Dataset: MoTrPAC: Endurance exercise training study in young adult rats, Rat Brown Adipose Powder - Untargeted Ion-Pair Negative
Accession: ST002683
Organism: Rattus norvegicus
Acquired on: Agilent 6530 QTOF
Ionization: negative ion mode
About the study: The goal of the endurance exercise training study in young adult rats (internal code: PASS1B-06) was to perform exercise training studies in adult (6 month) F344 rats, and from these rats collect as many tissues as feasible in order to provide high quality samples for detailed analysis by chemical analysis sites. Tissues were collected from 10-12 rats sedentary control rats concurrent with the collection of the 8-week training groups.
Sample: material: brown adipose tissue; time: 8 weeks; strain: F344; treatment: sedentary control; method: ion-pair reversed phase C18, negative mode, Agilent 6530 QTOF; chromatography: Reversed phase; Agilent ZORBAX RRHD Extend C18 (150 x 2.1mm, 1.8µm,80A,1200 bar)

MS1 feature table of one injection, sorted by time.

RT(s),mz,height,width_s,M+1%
10,362.291,2.1e3,9,-
13,358.964,2.3e3,48,-
17,119.036,6.7e3,5,-
24,410.939,3.0e3,29,-
25,545.006,2.4e3,9,-
25,618.920,2.0e3,14,-
26,576.939,2.7e3,14,-
29,536.915,2.4e3,38,-
29,545.012,2.4e3,36,-
36,600.952,2.5e3,40,-
38,552.887,2.6e3,33,-
40,464.986,2.2e3,42,-
41,494.937,2.5e3,48,-
43,616.930,3.2e3,27,-
47,544.999,2.0e3,16,-
48,410.940,2.9e3,22,-
48,658.940,2.6e3,26,-
48,716.919,2.0e3,15,-
49,368.917,2.6e3,13,-
50,528.905,2.2e3,19,-
51,558.962,3.1e3,16,-
51,370.914,2.1e3,18,-
51,618.922,2.0e3,36,-
53,358.959,2.1e3,8,-
54,552.883,2.6e3,6,28
54,452.920,2.4e3,6,-
57,216.854,2.4e3,15,-
57,716.931,2.2e3,9,-
59,116.929,9.3e3,26,-
60,143.992,7.2e3,4,-
61,750.986,9.1e3,5,-
61,602.957,8.4e3,5,-
62,684.958,8.7e3,6,-
62,788.964,7.0e3,6,-
62,886.943,6.4e3,4,-
62,700.934,5.5e3,6,-
62,1051.949,3.8e3,5,-
63,643.988,5.9e3,5,-
63,494.955,3.7e3,5,-
63,738.916,2.8e3,6,-
